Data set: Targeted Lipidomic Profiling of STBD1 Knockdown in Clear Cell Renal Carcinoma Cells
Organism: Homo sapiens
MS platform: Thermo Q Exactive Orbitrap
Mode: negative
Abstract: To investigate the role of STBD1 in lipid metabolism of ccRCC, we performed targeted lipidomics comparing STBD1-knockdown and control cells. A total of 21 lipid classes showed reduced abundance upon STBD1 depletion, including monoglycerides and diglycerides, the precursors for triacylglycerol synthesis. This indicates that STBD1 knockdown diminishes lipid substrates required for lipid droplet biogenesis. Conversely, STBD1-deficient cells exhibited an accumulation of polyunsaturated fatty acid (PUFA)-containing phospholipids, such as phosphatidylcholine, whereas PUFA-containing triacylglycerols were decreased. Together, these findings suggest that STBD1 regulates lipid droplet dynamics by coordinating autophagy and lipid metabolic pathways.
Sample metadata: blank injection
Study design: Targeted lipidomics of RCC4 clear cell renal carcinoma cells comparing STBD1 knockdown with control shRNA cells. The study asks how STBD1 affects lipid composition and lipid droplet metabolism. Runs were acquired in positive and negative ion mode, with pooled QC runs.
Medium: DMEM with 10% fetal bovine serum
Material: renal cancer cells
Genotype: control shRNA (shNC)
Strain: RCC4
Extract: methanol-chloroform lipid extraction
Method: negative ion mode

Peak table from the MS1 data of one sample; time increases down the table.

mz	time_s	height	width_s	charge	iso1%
430.9270	861	2.5e4	51	-	-
762.7737	861	2.0e4	12	-	-
624.8653	861	1.5e4	95	-	-
375.8783	861	1.4e4	189	-	-
698.7989	861	1.4e4	25	-	-
866.7953	861	1.3e4	21	-	-
644.8521	861	1.3e4	36	-	-
653.8183	861	1.1e4	34	-	-
714.8444	862	5.6e4	219	-	-
792.8608	862	4.2e4	128	-	-
443.8660	862	2.6e4	102	-	-
370.8869	862	2.6e4	20	-	-
730.8208	862	1.5e4	48	-	-
390.8920	862	1.5e4	33	-	-
672.8600	862	1.5e4	72	-	-
579.8409	862	1.5e4	21	-	-
289.8858	862	1.4e4	29	-	-
232.9147	862	1.4e4	43	-	-
253.1810	862	1.4e4	31	-	-
832.6075	862	1.3e4	92	-	-
585.8314	862	1.3e4	38	-	-
249.9642	862	1.2e4	84	-	-
597.8571	862	1.1e4	20	-	-
390.8813	862	1.1e4	13	-	-
735.5015	862	1.1e4	51	-	-
764.6394	864	1.2e5	8	1	54
1008.8094	864	6.9e4	7	1	78
785.5398	864	5.1e4	7	-	-
650.6454	864	4.4e4	7	-	-
998.7805	864	3.5e4	7	1	74
980.7700	864	2.7e4	10	1	59
795.5689	864	2.6e4	7	-	-
574.8499	864	2.1e4	15	-	-
798.8088	864	2.0e4	28	-	-
788.5445	864	2.0e4	13	-	-
531.8841	864	1.8e4	64	-	-
463.8966	864	1.8e4	21	-	-
918.8076	864	1.7e4	25	-	-
426.8486	864	1.6e4	16	-	-
333.1358	864	1.4e4	46	-	-
643.8510	864	1.4e4	81	-	-
501.8614	864	1.3e4	28	-	-
438.8745	864	1.3e4	97	-	-
299.9612	864	1.3e4	13	-	-
216.1322	864	1.2e4	20	-	-
532.8668	864	1.2e4	71	-	-
928.8353	864	1.1e4	44	-	-
529.8695	864	1.1e4	43	-	-
766.6940	866	2.2e4	7	-	-
756.6649	866	1.7e4	7	-	-
219.0873	866	1.6e4	20	-	-
352.9114	866	1.5e4	95	-	-
307.9231	866	1.2e4	35	-	-
740.6784	867	2.7e4	8	-	-
706.8131	869	2.7e4	85	-	-
511.8532	869	1.3e4	100	-	-
842.6650	870	2.4e4	11	1	47
712.6389	870	1.2e4	7	-	-
725.6427	872	7.7e4	7	1	51
822.6302	872	6.0e4	8	1	67
728.6338	872	3.1e4	7	1	56
742.5727	872	3.0e4	7	-	-
840.7905	872	1.9e4	93	-	-
739.6648	872	1.8e4	7	-	-
760.6602	872	1.6e4	7	-	-
802.4855	872	1.4e4	78	-	-
599.8719	872	1.3e4	36	-	-
869.7152	872	1.2e4	15	-	-
776.8150	877	1.7e4	92	-	-
774.8007	877	1.6e4	100	-	-
344.1359	877	1.1e4	11	-	-
669.6204	879	4.7e4	7	1	54
1013.7791	880	2.5e4	11	-	-
740.8474	880	1.4e4	56	-	-
1039.7957	884	3.1e4	13	1	83
686.7553	884	1.1e4	39	-	-
970.7490	885	2.3e4	23	1	41
988.7720	885	1.7e4	7	1	90
331.1767	885	1.3e4	28	-	-
1011.8213	885	1.3e4	7	-	-
799.7534	887	8.9e4	5	1	50
789.7244	887	7.5e4	7	-	-
1014.7853	887	2.5e4	11	1	52
594.8431	887	1.9e4	100	-	-
1080.7094	887	1.1e4	20	-	-
700.6389	889	6.7e4	7	1	44
710.6677	889	6.7e4	7	-	-
945.7360	889	6.2e4	15	1	28
918.7171	889	3.8e4	21	-	-
824.6444	889	2.1e4	8	-	-
1465.9695	889	1.4e4	44	-	-
680.6569	890	4.1e4	5	-	-
1012.7203	890	2.7e4	18	1	61
562.8242	892	1.4e4	102	-	-
630.8122	892	1.4e4	97	-	-
944.7335	894	9.1e4	18	-	-
924.6685	894	3.9e4	8	-	-
919.7207	894	2.4e4	21	1	49
992.6564	894	2.4e4	8	1	80
836.6449	895	1.4e5	7	1	64
756.5884	895	7.2e4	7	-	-
758.5867	895	7.1e4	7	1	44
774.6763	895	4.9e4	7	-	-
605.8893	895	2.9e4	131	-	-
443.3016	895	1.1e4	75	-	-
731.8346	897	1.5e4	90	-	-
720.7913	897	1.2e4	23	-	-
699.4978	899	1.4e4	105	-	-
826.7682	902	1.5e4	38	-	-
741.4695	902	1.2e4	39	-	-
766.7856	902	1.2e4	30	-	-
358.8612	902	1.1e4	62	-	-
982.7858	903	4.0e4	7	1	57
867.7156	903	1.1e4	52	-	-
1371.9328	905	2.7e4	11	1	80
1008.8011	905	2.7e4	8	-	-
716.8423	905	2.1e4	82	-	-
494.8364	907	1.7e4	87	-	-
556.8760	907	1.3e4	77	-	-
830.7618	907	1.1e4	33	-	-
741.6737	908	7.1e4	5	-	-
784.6966	908	2.2e4	7	-	-
1419.9318	908	2.0e4	13	1	80
332.9222	908	1.3e4	54	-	-
741.8632	908	1.2e4	41	-	-
716.6522	910	5.5e4	7	-	-
1397.9494	910	4.3e4	13	1	93
519.8403	910	1.1e4	25	-	-
768.7083	912	3.9e4	7	-	-
758.6807	912	3.6e4	7	-	-
1445.9471	912	2.4e4	11	-	-
340.9406	912	1.5e4	105	-	-
269.1762	912	1.4e4	90	-	-
726.6553	913	1.9e4	8	-	-
618.7678	913	1.3e4	71	-	-
1423.9651	915	7.0e4	11	1	88
248.9783	915	5.9e4	13	-	-
736.6838	915	1.9e4	12	-	-
663.8469	915	1.6e4	158	-	-
506.8618	915	1.5e4	98	-	-
550.7801	915	1.2e4	49	-	-
1450.9847	916	5.2e4	10	-	-
1471.9628	916	2.3e4	11	1	103
1446.9489	916	2.1e4	13	1	71
673.8758	916	1.7e4	84	-	-
1041.8108	916	1.6e4	11	1	78
431.2596	918	1.8e4	157	-	-
209.0817	918	1.5e4	54	-	-
649.4730	920	1.1e4	46	-	-
1411.9658	921	1.8e4	13	1	95
420.8975	921	1.5e4	140	-	-
799.8212	921	1.1e4	18	-	-
314.2424	921	1.1e4	59	-	-
564.8206	923	1.1e4	39	-	-
820.7379	925	2.6e4	7	-	-
966.7882	925	2.4e4	7	-	-
1437.9802	925	2.0e4	8	1	58
257.2124	925	1.7e4	103	-	-
601.5332	925	1.4e4	26	-	-
619.4351	925	1.3e4	98	-	-
227.8941	926	1.2e4	24	-	-
1373.9484	928	4.1e4	11	1	99
946.7470	928	2.6e4	18	-	-
1395.9316	928	1.8e4	11	1	92
811.4728	928	1.7e4	13	-	-
205.9880	928	1.6e4	95	-	-
1557.9216	928	1.4e4	11	1	93
474.3100	928	1.4e4	121	-	-
1421.9462	930	5.9e4	11	1	115
1489.9343	930	2.6e4	10	-	-
972.7633	930	2.0e4	18	1	82
357.8792	930	1.3e4	56	-	-
317.9657	930	1.3e4	21	-	-
233.9305	930	1.2e4	89	-	-
1447.9626	931	1.0e5	11	1	87
1515.9507	931	3.8e4	11	1	71
1583.9380	931	1.9e4	10	1	87
1505.9180	931	1.7e4	11	1	126
253.1809	933	1.3e4	62	-	-
1651.9228	933	1.3e4	6	-	-
1473.9780	934	9.9e4	10	1	84
1541.9654	934	3.6e4	13	1	72
1010.8158	934	3.5e4	6	-	-
231.8709	934	2.2e4	34	-	-
1609.9481	934	1.8e4	10	-	-
241.1081	934	1.5e4	90	-	-
1531.9339	936	2.1e4	8	1	81
271.9212	936	1.2e4	15	-	-
243.9530	938	3.9e4	131	-	-
257.1394	938	1.7e4	104	-	-
226.9624	938	1.7e4	41	-	-
277.1446	938	1.3e4	55	-	-
240.8708	938	1.2e4	72	-	-
1413.9817	939	5.5e4	10	1	85
1479.0127	939	4.4e4	19	-	-
1387.9646	939	2.2e4	10	1	61
786.8436	939	1.7e4	13	-	-
1499.9929	939	1.7e4	11	1	140
1435.9622	941	2.3e4	8	1	69
1461.9773	941	2.2e4	8	1	75
